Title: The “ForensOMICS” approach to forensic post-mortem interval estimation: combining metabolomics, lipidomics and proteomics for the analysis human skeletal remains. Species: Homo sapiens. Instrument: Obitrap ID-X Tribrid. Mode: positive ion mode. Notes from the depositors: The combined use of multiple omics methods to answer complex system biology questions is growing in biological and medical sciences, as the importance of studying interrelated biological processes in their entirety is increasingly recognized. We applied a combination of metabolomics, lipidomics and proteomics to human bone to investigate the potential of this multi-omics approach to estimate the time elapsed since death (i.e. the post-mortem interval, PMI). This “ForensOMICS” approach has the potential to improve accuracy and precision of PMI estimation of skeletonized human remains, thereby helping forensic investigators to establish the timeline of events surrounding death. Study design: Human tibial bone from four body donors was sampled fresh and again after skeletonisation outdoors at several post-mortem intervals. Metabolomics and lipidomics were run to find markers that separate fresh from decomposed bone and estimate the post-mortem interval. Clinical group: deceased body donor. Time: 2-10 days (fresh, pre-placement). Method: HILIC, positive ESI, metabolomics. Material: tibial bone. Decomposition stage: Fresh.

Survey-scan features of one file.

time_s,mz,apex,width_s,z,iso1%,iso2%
493,494.811,7.4e4,8,-,-,-
493,669.945,6.8e4,14,-,-,-
493,264.844,6.5e4,4,-,-,-
494,247.128,1.2e5,4,-,-,-
494,297.132,1.2e5,4,-,-,-
494,368.169,1.0e5,5,1,22,-
494,364.198,7.7e4,5,-,-,-
494,427.197,6.9e4,4,-,-,-
494,118.086,3.0e5,7,-,-,-
494,327.106,7.4e4,4,-,-,-
494,448.159,6.9e4,5,-,-,-
494,330.213,5.9e4,7,-,-,-
495,186.112,3.1e5,5,1,11,-
495,410.203,2.0e5,5,1,19,-
495,230.161,1.4e5,4,-,-,-
495,414.198,9.0e4,5,-,-,-
496,481.240,2.1e5,7,1,26,-
496,203.139,1.6e5,5,-,-,-
497,563.402,7.4e4,6,-,-,-
497,212.139,7.2e4,8,-,-,-
497,523.000,6.4e4,13,-,-,-
498,313.198,2.2e5,3,1,13,-
498,593.943,1.4e5,42,2,76,-
498,527.402,1.2e5,42,-,-,-
498,601.940,1.2e5,37,2,51,-
498,557.412,1.0e5,41,-,-,-
498,169.097,8.4e4,5,-,-,-
498,709.445,7.6e4,3,-,-,-
498,352.198,6.2e4,5,-,-,-
499,703.506,3.5e5,41,2,65,-
499,615.454,3.2e5,38,1,37,-
499,637.467,2.8e5,43,-,-,-
499,571.428,2.6e5,36,1,46,-
499,681.995,2.5e5,26,-,-,-
499,748.034,2.1e5,40,-,-,-
499,144.982,2.1e5,42,-,-,-
499,564.358,1.9e5,22,-,-,-
499,726.021,1.8e5,43,-,-,-
499,344.228,1.8e5,41,1,14,-
499,645.465,1.7e5,26,-,-,-
499,770.047,1.7e5,37,1,27,-
499,667.478,1.5e5,42,1,30,-
499,579.425,1.5e5,40,1,33,-
499,733.517,1.4e5,25,2,68,-
499,505.389,1.4e5,19,-,-,-
499,835.586,1.4e5,4,2,61,-
499,549.917,1.3e5,13,-,-,-
499,328.233,1.3e5,3,-,-,-
499,689.992,1.2e5,37,2,48,-
499,660.484,1.2e5,8,-,-,-
499,623.953,1.2e5,37,-,-,-
499,283.175,1.2e5,45,-,-,-
499,665.418,1.2e5,12,1,31,-
499,687.432,1.1e5,4,-,-,-
499,535.399,1.1e5,44,2,68,-
499,513.386,9.9e4,15,2,55,-
499,284.206,9.2e4,3,-,-,-
499,192.138,9.2e4,21,-,-,-
499,756.031,8.1e4,23,-,-,-
499,533.717,7.9e4,4,-,-,-
499,548.392,7.5e4,12,-,-,-
499,643.907,7.3e4,5,-,-,-
499,372.235,7.0e4,3,-,-,-
499,390.154,6.8e4,4,-,-,-
499,948.718,6.7e4,19,1,71,-
499,554.059,6.5e4,6,-,-,-
499,592.419,6.5e4,5,-,-,-
499,577.366,6.5e4,20,2,57,-
499,508.325,6.3e4,20,3,100,-
499,511.327,5.9e4,3,-,-,-
499,286.176,2.7e5,5,-,-,-
500,131.118,4.0e5,3,1,11,-
500,114.091,2.4e5,5,-,-,-
500,563.068,7.0e4,9,-,-,-
500,478.974,5.9e4,20,3,63,-
500,216.134,2.0e5,5,-,-,-
500,242.161,1.3e5,5,-,-,-
500,141.077,1.2e5,4,-,-,-
500,301.198,1.1e5,5,-,-,-
500,329.145,9.9e4,7,-,-,-
500,242.925,8.3e4,10,-,-,-
500,173.461,8.1e4,6,-,-,-
503,571.929,1.5e5,42,-,-,-
503,254.160,1.4e5,5,-,-,-
503,552.351,7.2e4,7,-,-,-
503,567.026,6.9e4,25,-,-,-
503,857.597,6.1e4,20,2,87,-
503,725.519,2.7e5,41,-,-,-
503,659.982,2.2e5,43,1,16,-
503,202.154,1.1e5,5,-,-,-
503,696.436,8.2e4,39,-,-,-
503,342.213,7.9e4,5,-,-,-
503,557.914,7.4e4,23,-,-,-
503,368.229,7.1e4,4,-,-,-
503,753.470,6.4e4,10,-,-,-
503,672.366,6.4e4,3,-,-,-
503,511.250,6.0e4,5,-,-,-
504,681.493,2.8e5,44,1,35,-
504,593.441,2.4e5,43,-,-,-
504,637.969,2.2e5,42,-,-,-
504,476.306,2.2e5,42,-,-,-
504,549.415,1.9e5,44,-,-,-
504,769.545,1.5e5,41,1,67,-
504,689.491,1.5e5,42,-,-,-
504,791.558,1.5e5,37,-,-,-
504,711.504,1.4e5,41,2,71,-
504,645.966,1.1e5,17,2,67,-
504,813.571,1.0e5,35,2,80,-
504,579.927,9.4e4,25,-,-,-
504,652.410,8.2e4,35,1,47,-
504,327.201,8.1e4,36,-,-,-
504,709.946,7.3e4,4,-,-,-
504,687.933,7.1e4,3,-,-,-
504,505.890,7.0e4,14,-,-,-
504,627.309,6.8e4,4,-,-,-
504,301.186,6.8e4,4,-,-,-
504,992.744,6.3e4,37,-,-,-
504,668.336,6.1e4,5,-,-,-
504,493.650,6.0e4,22,3,69,-
504,216.145,1.7e5,8,-,-,-
504,667.979,1.2e5,12,-,-,-
506,271.176,3.1e5,5,1,14,-
506,463.191,2.3e5,4,1,25,-
506,747.532,1.9e5,43,-,-,-
506,293.158,1.3e5,5,1,15,-
506,329.229,1.1e5,5,-,-,-
506,486.266,8.7e4,3,-,-,-
506,345.213,6.6e4,9,-,-,-
507,226.155,1.7e5,4,1,16,-
507,130.086,5.9e4,6,-,-,-
508,376.196,8.9e4,5,-,-,-
508,400.182,8.5e4,5,-,-,-
508,354.213,2.0e5,5,1,14,-
509,200.114,6.6e4,5,-,-,-
510,426.198,8.7e4,16,1,30,-
511,200.139,2.2e5,4,1,15,-
511,726.523,9.7e4,41,-,-,-
511,370.172,8.4e4,5,-,-,-
511,337.186,7.7e4,7,-,-,-
511,384.235,7.2e4,4,-,-,-
511,596.303,6.8e4,5,1,33,-
511,512.246,9.5e4,5,1,38,-
513,601.438,1.5e5,43,-,-,-
513,244.165,1.4e5,5,1,11,-
513,527.903,9.2e4,37,-,-,-
513,413.251,8.8e4,5,-,-,-
513,610.301,6.3e4,6,-,-,-
513,799.555,5.9e4,10,-,-,-
514,609.298,1.6e5,4,-,-,-
515,538.261,1.8e5,5,1,27,-
515,631.280,8.3e4,5,-,-,-
515,560.243,7.9e4,4,1,23,-
515,313.198,9.7e4,4,-,-,-
515,285.191,8.5e4,5,-,-,-
515,345.144,8.4e4,4,1,19,-
515,215.139,6.5e4,6,-,-,-
516,583.283,9.7e4,5,-,-,-
516,230.157,1.2e5,15,-,-,-
516,441.209,6.7e4,6,-,-,-
516,287.182,5.9e4,12,-,-,-
517,313.186,1.2e5,6,-,-,-
517,130.086,8.7e4,5,-,-,-
517,428.250,6.3e4,5,-,-,-
517,173.460,1.5e5,3,-,-,-
518,301.186,6.1e4,5,-,-,-
519,537.265,1.1e5,4,-,-,-
519,364.195,9.0e4,7,-,-,-
519,643.405,7.7e4,10,-,-,-
520,342.213,2.0e5,7,-,-,-
520,189.123,1.4e5,6,-,-,-
520,271.176,9.7e4,4,-,-,-
520,372.259,7.1e4,36,-,-,-
520,267.142,6.6e4,10,-,-,-
520,173.463,6.2e4,11,-,-,-
520,329.229,6.2e4,3,-,-,-
521,245.160,2.5e5,4,1,14,-
521,274.175,6.1e4,6,-,-,-
522,117.102,1.8e5,4,-,-,-
522,385.172,1.6e5,5,1,15,-
522,125.986,1.1e5,41,-,-,-
522,100.075,1.0e5,5,-,-,-
522,157.097,6.7e4,5,-,-,-
522,241.154,2.3e5,7,1,14,-
522,383.229,1.0e5,6,-,-,-
522,216.134,9.4e4,5,-,-,-
522,197.103,6.0e4,5,-,-,-
522,357.213,5.8e4,5,-,-,-
523,113.107,2.9e5,3,-,-,-
523,159.112,9.8e4,6,-,-,-
524,115.086,2.9e5,5,-,-,-
524,320.171,1.4e5,5,-,-,-
524,328.197,1.4e5,5,-,-,-
524,538.261,1.2e5,4,1,30,-
524,350.180,1.2e5,3,-,-,-
524,167.081,1.2e5,5,-,-,-
524,608.384,1.2e5,41,-,-,-
524,755.530,9.7e4,37,-,-,-
524,416.285,6.1e4,11,-,-,-
525,188.139,9.8e4,4,-,-,-
526,659.480,3.9e5,42,-,-,-
526,432.280,2.6e5,43,-,-,-
526,388.254,2.6e5,43,-,-,-
526,520.332,2.4e5,40,1,22,-
526,615.956,2.4e5,37,-,-,-
526,425.251,2.2e5,4,1,21,-
526,339.202,2.1e5,8,1,17,-
526,447.232,1.9e5,6,1,23,-
526,138.055,1.7e5,3,-,-,-
526,623.451,1.7e5,43,-,-,-
526,384.235,1.6e5,2,-,-,-
526,792.060,1.5e5,29,-,-,-
526,356.229,1.5e5,6,-,-,-
526,638.470,1.4e5,10,-,-,-
526,777.542,1.0e5,5,-,-,-
526,423.275,1.0e5,2,-,-,-
526,501.303,9.6e4,3,-,-,-
526,748.535,9.4e4,43,-,-,-
526,731.457,8.4e4,8,-,-,-
526,186.087,8.3e4,4,-,-,-
526,483.376,8.1e4,3,-,-,-
526,563.068,7.8e4,5,-,-,-
526,550.419,7.6e4,4,-,-,-
526,537.675,7.3e4,10,-,-,-
526,792.562,7.2e4,34,-,-,-
526,548.727,7.1e4,6,-,-,-
526,386.239,7.0e4,6,-,-,-
526,378.211,6.9e4,4,-,-,-
526,148.097,6.8e4,4,-,-,-
526,740.463,6.5e4,22,-,-,-
526,639.309,6.5e4,5,-,-,-
526,879.610,6.5e4,9,-,-,-
526,734.521,6.2e4,5,-,-,-
526,577.743,6.2e4,6,-,-,-
526,526.308,6.2e4,5,-,-,-
526,775.985,6.1e4,3,-,-,-
526,836.588,6.0e4,6,-,-,-
527,257.160,2.6e5,5,1,13,-
527,400.183,1.2e5,5,1,33,-
527,422.165,9.0e4,5,-,-,-
528,313.198,1.2e5,5,-,-,-
528,175.119,1.0e5,4,-,-,-
529,144.982,2.0e5,53,-,-,-
529,173.461,1.1e5,6,-,-,-
529,260.160,8.0e4,5,-,-,-
529,259.176,7.2e4,7,-,-,-
529,126.055,2.4e5,88,-,-,-
529,353.869,6.5e4,5,-,-,-
531,242.149,1.8e5,5,1,13,-
531,316.197,7.0e4,5,-,-,-
531,118.086,4.0e5,6,-,-,-
531,228.145,1.4e5,4,-,-,-
531,276.137,7.6e4,4,-,-,-
532,272.160,2.0e5,4,1,12,-
532,223.107,1.1e5,4,-,-,-
532,279.142,2.0e5,8,1,14,-
532,220.934,6.8e4,12,-,-,-
533,157.097,1.6e5,4,-,-,-
534,216.922,1.5e5,8,-,-,-
534,288.921,1.1e5,8,-,-,-
534,267.142,1.0e5,6,-,-,-
534,420.885,1.2e5,5,-,-,-
534,488.872,9.9e4,3,-,-,-
534,556.859,9.4e4,3,-,-,-
534,417.879,9.3e4,3,-,-,-
534,624.846,8.7e4,4,-,-,-
534,692.833,8.0e4,4,-,-,-
534,352.897,7.8e4,4,-,-,-
534,538.261,6.7e4,4,-,-,-
535,608.876,8.3e4,4,-,-,-
535,621.840,7.9e4,5,-,-,-
535,553.853,7.6e4,4,-,-,-
535,760.821,6.2e4,4,-,-,-
535,757.814,5.9e4,4,-,-,-
536,281.158,9.4e4,4,-,-,-
536,212.114,8.4e4,3,-,-,-
536,370.220,8.3e4,4,-,-,-
536,194.090,7.0e4,5,-,-,-
537,435.232,1.9e5,5,1,22,64
537,131.081,1.3e5,5,-,-,-
537,173.462,1.0e5,5,-,-,-
537,349.183,9.8e4,10,-,-,-
537,376.196,8.8e4,4,-,-,-
537,449.211,8.7e4,5,-,-,-
537,214.129,7.4e4,3,-,-,-
537,525.287,6.0e4,10,-,-,-
537,941.319,2.9e5,5,1,23,-
537,287.182,2.7e5,3,-,-,-
537,173.460,2.4e5,3,-,-,-
537,205.069,2.4e5,4,-,-,-
537,873.331,2.1e5,6,2,58,-
537,839.338,2.1e5,6,2,146,-
537,907.326,2.1e5,6,2,124,-
537,805.345,2.0e5,6,-,-,-
537,975.313,1.6e5,6,2,127,-
537,481.261,1.1e5,6,-,-,-
537,420.185,1.1e5,3,-,-,-
537,226.166,1.1e5,4,-,-,-
537,305.157,1.1e5,9,-,-,-
537,560.243,9.4e4,5,1,30,-
537,441.256,6.7e4,3,-,-,-
537,359.240,6.2e4,6,-,-,-
538,736.856,3.0e5,6,1,10,-
538,489.243,1.7e5,4,1,24,-
538,771.351,1.5e5,5,-,-,-
538,447.232,1.2e5,4,1,17,-
538,212.100,1.1e5,4,-,-,-
538,393.210,1.1e5,9,-,-,-
538,140.068,1.0e5,5,-,-,-
538,477.243,2.7e5,4,1,25,-
538,489.206,2.0e5,4,1,25,-
538,324.164,1.8e5,4,-,-,-
538,167.079,1.8e5,6,-,-,-
538,297.153,8.0e4,5,-,-,-
539,357.153,2.9e5,3,1,15,-
539,518.269,2.3e5,4,-,-,-
539,380.191,1.5e5,3,-,-,-
539,364.195,1.5e5,3,-,-,-
539,265.127,1.3e5,3,-,-,-
539,465.244,1.3e5,4,-,-,-
539,323.168,1.1e5,4,-,-,-
539,688.301,1.1e5,3,-,-,-
539,568.892,1.1e5,6,-,-,-
539,261.130,9.2e4,8,-,-,-
539,334.148,9.1e4,3,-,-,-
539,173.078,8.6e4,8,-,-,-
539,482.167,8.1e4,3,-,-,-
539,492.254,7.7e4,3,-,-,-
539,396.235,7.6e4,2,-,-,-
539,649.290,6.7e4,3,-,-,-
539,463.191,6.6e4,3,-,-,-
539,188.139,1.3e5,3,-,-,-
539,272.171,8.1e4,3,-,-,-
539,161.103,8.0e4,4,-,-,-
539,273.095,7.4e4,3,-,-,-
540,217.104,1.1e5,9,-,-,-
540,737.357,8.6e4,6,-,-,-
540,668.869,6.1e4,6,-,-,-
541,313.198,1.8e5,5,1,13,-
541,328.197,6.5e4,7,-,-,-
541,251.113,5.8e4,5,-,-,-
542,298.024,8.7e4,4,-,-,-
542,440.250,6.9e4,6,-,-,-
542,162.050,1.3e5,4,-,-,-
543,272.160,7.9e4,4,-,-,-
543,287.182,7.9e4,4,-,-,-
543,441.209,7.3e4,4,-,-,-
544,463.191,1.4e5,4,1,22,-
544,314.134,1.0e5,7,-,-,-
544,158.092,8.3e4,5,-,-,-
545,141.065,2.2e5,4,-,-,-
545,333.153,1.3e5,5,-,-,-
545,299.218,1.1e5,5,-,-,-
545,589.306,9.2e4,7,1,28,-
545,363.200,7.7e4,4,-,-,-
545,306.894,6.2e4,6,-,-,-
545,130.159,3.2e5,13,-,-,-
545,301.186,1.4e5,6,-,-,-
546,133.133,3.6e5,6,1,6,-
547,323.168,3.0e5,6,-,-,-
547,451.227,2.4e5,6,1,24,-
547,173.461,1.0e5,13,-,-,-
547,429.245,8.8e4,6,1,22,-
547,563.290,6.8e4,5,-,-,-
547,117.074,2.3e5,2,-,-,-
547,286.175,6.3e4,5,-,-,-
549,421.217,2.1e5,5,1,20,-
549,296.009,1.8e5,4,-,-,-
549,830.375,1.2e5,4,-,-,-
549,239.111,1.2e5,4,-,-,-
549,435.232,1.0e5,5,-,-,-
549,463.264,9.4e4,3,-,-,-
549,200.139,9.3e4,3,-,-,-
549,398.240,9.1e4,9,-,-,-
549,371.228,8.1e4,6,-,-,-
549,638.470,7.9e4,8,-,-,-
549,465.243,7.8e4,7,-,-,-
549,281.158,7.7e4,6,-,-,-
549,283.137,7.3e4,4,-,-,-
549,734.018,7.0e4,3,-,-,-
549,575.290,7.0e4,3,-,-,-
549,751.418,6.6e4,5,-,-,-
549,288.202,6.5e4,4,-,-,-
549,368.191,6.2e4,4,-,-,-
549,130.159,3.5e5,15,-,-,-
549,492.254,3.5e5,3,1,29,-
549,293.158,2.9e5,3,1,10,-
549,476.306,2.3e5,52,-,-,-
549,271.176,2.3e5,4,1,13,-
549,279.133,2.2e5,4,1,21,-
549,370.208,1.9e5,4,1,18,-
549,518.269,1.8e5,3,1,26,-
549,336.163,1.7e5,3,-,-,-
549,364.195,1.6e5,3,1,19,-
549,491.258,1.4e5,3,-,-,-
549,167.154,1.3e5,3,-,-,-
549,420.221,1.2e5,6,-,-,-
549,461.211,1.1e5,3,-,-,-
549,536.280,1.1e5,3,1,25,-
549,125.986,1.1e5,23,-,-,-
549,342.213,1.0e5,3,-,-,-
